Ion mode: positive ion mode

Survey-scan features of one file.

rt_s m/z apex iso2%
342 208.946 5.1e0 -
343 128.955 1.8e1 -
343 124.960 1.5e1 -
344 118.962 1.2e1 -
344 245.890 7.1e0 -
344 109.513 4.1e0 -
345 100.149 8.1e0 -
345 221.089 5.1e0 -
345 328.856 3.0e0 -
346 114.967 1.9e1 -
346 124.960 1.5e1 -
346 142.962 1.4e1 -
347 130.968 2.0e1 -
347 144.966 9.1e0 -
347 223.987 9.1e0 -
348 260.880 8.1e0 -
348 118.968 7.7e0 -
349 298.860 8.1e0 -
350 103.963 9.0e0 -
351 126.968 1.5e1 -
352 181.924 1.0e1 -
352 298.083 4.1e0 -
352 289.833 4.1e0 -
353 130.965 1.5e1 -
353 108.516 1.2e1 -
353 190.928 4.1e0 -
354 329.826 5.3e0 -
355 100.959 1.5e1 -
355 111.521 3.0e0 -
356 124.958 1.6e1 -
356 100.180 7.1e0 -
357 243.887 1.1e1 -
357 102.014 6.1e0 -
357 252.858 6.1e0 -
358 171.148 6.1e0 -
358 298.090 6.1e0 -
358 291.890 6.1e0 -
359 130.968 2.0e1 -
359 110.954 7.1e0 -
359 101.337 3.0e0 -
360 112.016 1.9e1 -
360 153.960 1.8e1 -
361 128.952 1.9e1 -
361 456.092 1.8e1 -
361 116.971 1.3e1 -
361 118.960 9.1e0 -
361 245.885 8.0e0 -
362 156.981 1.9e1 -
362 236.943 1.0e1 -
362 295.892 1.0e1 -
362 283.845 3.0e0 -
365 184.927 1.6e1 -
365 159.961 8.8e0 -
366 118.965 1.0e1 -
367 155.976 8.1e0 -
367 179.994 5.1e0 -
369 185.923 1.9e1 -
371 100.959 1.6e1 -
371 449.759 3.0e0 -
371 101.390 3.0e0 -
372 185.987 9.1e0 -
373 158.004 1.1e1 -
373 110.979 1.1e1 -
373 149.028 8.1e0 -
374 110.972 1.0e1 -
375 306.873 1.4e1 -
375 144.971 1.1e1 -
376 297.080 1.5e1 -
376 301.866 1.2e1 -
376 181.927 1.1e1 -
376 287.852 8.2e0 -
377 128.035 7.9e0 -
377 208.943 6.1e0 -
377 223.062 5.1e0 -
378 313.911 1.5e1 -
378 109.970 1.1e1 -
378 179.069 5.1e0 -
378 332.866 4.1e0 -
380 281.047 1.3e1 -
380 156.990 1.1e1 -
380 111.520 7.4e0 -
381 126.968 1.6e1 -
381 263.895 7.1e0 -
381 179.990 5.1e0 -
382 191.142 1.8e1 -
382 231.970 1.7e1 -
382 102.507 1.4e1 -
382 116.971 1.1e1 -
382 159.964 1.1e1 -
383 119.958 1.8e1 -
383 267.896 1.6e1 -
383 297.084 1.5e1 -
384 302.862 1.3e1 -
385 135.971 1.9e1 -
385 181.923 1.1e1 -
386 108.516 1.3e1 -
387 153.958 1.2e1 -
387 391.283 9.5e0 -
387 101.099 6.3e0 -
387 109.515 6.1e0 -
388 267.902 9.4e0 -
388 260.884 8.1e0 -
388 183.969 6.1e0 -
389 184.926 1.4e1 -
389 559.208 8.1e0 -
389 223.074 5.1e0 -
389 196.000 4.1e0 -
390 306.885 1.2e1 -
391 211.427 9.6e0 -
392 102.967 7.8e0 -
393 108.964 1.8e1 -
394 185.985 1.4e1 -
394 116.973 8.2e0 -
395 158.003 1.5e1 -
395 124.959 1.5e1 -
395 118.964 9.1e0 -
395 189.922 7.1e0 -
396 149.987 5.1e0 -
396 114.074 3.0e0 -
397 178.990 1.7e1 -
397 274.874 8.1e0 -
398 522.212 1.9e1 -
398 415.147 1.1e1 -
398 293.887 9.1e0 -
398 100.660 6.1e0 -
399 241.888 9.1e0 -
400 142.993 1.8e1 -
400 243.887 1.6e1 -
400 404.748 7.1e0 -
401 141.987 1.9e1 -
401 108.516 1.0e1 -
401 159.968 6.1e0 -
402 156.991 6.6e0 -
402 202.424 6.1e0 -
402 109.516 5.1e0 -
403 100.961 2.1e1 -
403 158.000 1.4e1 -
403 144.962 9.1e0 -
403 136.969 5.1e0 -
404 236.934 9.1e0 -
404 266.902 5.5e0 -
405 126.967 1.9e1 -
406 281.047 8.1e0 -
406 103.965 8.0e0 -
407 298.852 9.2e0 -
408 297.083 1.5e1 -
408 304.853 1.2e1 -
409 114.968 1.6e1 -
409 207.071 1.2e1 -
409 303.867 1.2e1 -
409 183.923 1.1e1 -
409 118.964 1.1e1 -
409 294.866 1.0e1 -
409 256.862 8.1e0 -
410 130.966 1.5e1 -
410 109.968 1.5e1 -
410 267.899 1.1e1 -
410 156.965 9.1e0 -
410 153.131 8.1e0 -
411 185.983 1.2e1 -
412 111.522 7.1e0 -
412 299.083 7.1e0 -
412 204.975 5.1e0 -
413 100.959 1.9e1 -
413 295.881 1.3e1 -
413 176.958 5.1e0 -
414 296.883 1.1e1 -
414 161.966 1.0e1 -
414 189.929 9.1e0 -
414 108.906 4.1e0 -
416 159.960 1.2e1 -
416 223.992 8.1e0 -
416 250.867 8.1e0 -
417 160.950 3.0e0 -
418 114.963 1.9e1 -
418 181.928 1.6e1 -
418 281.053 1.2e1 -
419 297.082 1.0e1 -
420 128.031 6.1e0 -
420 135.930 5.1e0 -
421 174.964 7.1e0 -
421 110.977 5.1e0 -
422 156.984 1.4e1 -
422 391.286 1.2e1 -
422 153.129 7.1e0 -
422 382.829 3.0e0 -
423 130.969 1.8e1 -
423 189.933 1.2e1 -
423 101.073 3.0e0 -
424 298.856 1.3e1 -
424 118.961 9.1e0 -
424 295.884 8.1e0 -
424 179.991 5.3e0 -
425 116.971 1.6e1 -
426 124.961 1.8e1 -
426 183.926 1.3e1 -
426 185.982 1.1e1 -
426 102.092 7.1e0 -
427 159.968 1.0e1 -
428 163.040 1.2e1 -
